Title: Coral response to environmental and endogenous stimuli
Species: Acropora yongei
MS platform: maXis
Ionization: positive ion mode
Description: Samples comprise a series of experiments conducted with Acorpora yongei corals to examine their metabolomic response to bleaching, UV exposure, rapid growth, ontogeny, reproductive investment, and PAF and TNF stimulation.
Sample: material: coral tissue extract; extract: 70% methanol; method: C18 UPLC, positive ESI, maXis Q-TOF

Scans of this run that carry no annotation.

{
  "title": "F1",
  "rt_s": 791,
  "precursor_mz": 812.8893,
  "ms2": [[158.9628, 56], [226.9506, 64], [242.9224, 33], [244.9366, 17], [269.9547, 17], [288.9250, 18], [294.9505, 17], [336.9265, 100], [362.9266, 42], [404.9172, 44], [425.1227, 17], [455.2485, 18], [472.8973, 60], [608.8876, 17]]
}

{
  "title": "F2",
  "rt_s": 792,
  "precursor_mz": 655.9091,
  "ms2": [[106.9481, 14], [158.9630, 15], [226.9498, 100], [288.9164, 13], [362.9252, 47], [363.9365, 15], [382.9190, 14], [398.8936, 15], [408.9191, 17], [430.9134, 16], [472.9021, 21], [540.9057, 14], [566.8937, 15], [608.8712, 16]]
}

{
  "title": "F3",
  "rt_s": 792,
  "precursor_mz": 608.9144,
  "ms2": [[158.9638, 8], [200.7940, 6], [200.9515, 100], [226.9508, 19], [242.9230, 7], [268.9329, 12], [270.9875, 6], [289.9076, 6], [336.9282, 24], [340.8853, 7], [360.8829, 6], [362.9415, 7], [405.9240, 6], [550.8148, 7]]
}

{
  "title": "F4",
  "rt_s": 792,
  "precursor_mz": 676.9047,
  "ms2": [[200.9519, 56], [226.9520, 100], [227.9495, 21], [288.9303, 26], [336.9275, 87], [362.9366, 27], [392.2991, 22], [404.9138, 59], [405.9160, 24], [408.9138, 22], [430.9213, 52], [472.9062, 58], [474.8796, 22], [540.8899, 53]]
}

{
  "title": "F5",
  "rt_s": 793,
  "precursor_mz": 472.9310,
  "ms2": [[140.0675, 33], [149.0588, 29], [156.9480, 31], [158.9641, 37], [160.0146, 46], [174.9555, 62], [197.9810, 34], [200.9506, 100], [226.9527, 53], [242.9447, 29], [262.9263, 34], [335.9099, 33], [350.8860, 31], [402.8784, 31]]
}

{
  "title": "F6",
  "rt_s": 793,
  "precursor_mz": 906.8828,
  "ms2": [[158.9698, 17], [159.9693, 18], [226.9507, 100], [227.9525, 47], [242.9239, 22], [258.8977, 22], [294.9408, 19], [362.9311, 50], [430.9130, 45], [498.9100, 39], [566.8876, 20], [634.8759, 39], [680.8018, 21], [842.7960, 17]]
}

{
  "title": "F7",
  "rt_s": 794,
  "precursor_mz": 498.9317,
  "ms2": [[158.9634, 100], [159.9722, 22], [224.9356, 17], [226.9146, 18], [226.9524, 54], [275.9401, 24], [290.9767, 19], [292.9320, 23], [298.9146, 24], [318.9113, 18], [320.9012, 17], [362.8874, 22], [387.1650, 19], [450.8538, 19]]
}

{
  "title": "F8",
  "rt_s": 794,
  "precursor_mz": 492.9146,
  "ms2": [[158.9647, 30], [203.0030, 18], [216.9416, 20], [220.9353, 100], [221.9446, 21], [238.9465, 15], [262.9327, 14], [288.9209, 67], [291.9178, 15], [309.8148, 15], [311.0034, 17], [337.8797, 15], [422.8423, 19], [433.2678, 17]]
}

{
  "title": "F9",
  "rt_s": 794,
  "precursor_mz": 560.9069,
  "ms2": [[200.9609, 14], [214.9325, 13], [220.9349, 100], [226.9489, 25], [262.9295, 14], [282.9095, 13], [288.9228, 70], [290.9270, 15], [300.2667, 16], [329.1064, 14], [336.9329, 16], [420.9251, 16], [424.8212, 17], [470.8344, 15]]
}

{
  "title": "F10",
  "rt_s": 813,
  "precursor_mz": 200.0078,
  "ms2": [[101.9516, 32], [120.9551, 19], [122.9486, 40], [133.9710, 18], [134.9426, 20], [140.9597, 34], [150.9514, 17], [156.9753, 17], [158.9680, 100], [160.0017, 18], [160.9673, 29], [174.9684, 27], [176.9813, 53], [178.9198, 18]]
}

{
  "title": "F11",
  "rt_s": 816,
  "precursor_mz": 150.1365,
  "ms2": [[91.0547, 2], [106.0646, 3], [107.0716, 3], [116.0562, 2], [120.0803, 16], [121.0826, 3], [134.0959, 54], [135.1038, 100], [136.1068, 15]]
}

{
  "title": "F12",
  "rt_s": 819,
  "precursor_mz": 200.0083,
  "ms2": [[101.9485, 31], [115.9595, 35], [122.9491, 64], [140.9607, 69], [141.9636, 18], [145.9575, 17], [150.9535, 26], [156.9653, 28], [157.9611, 28], [158.9703, 100], [168.9635, 29], [172.9777, 21], [174.9733, 27], [176.9805, 64]]
}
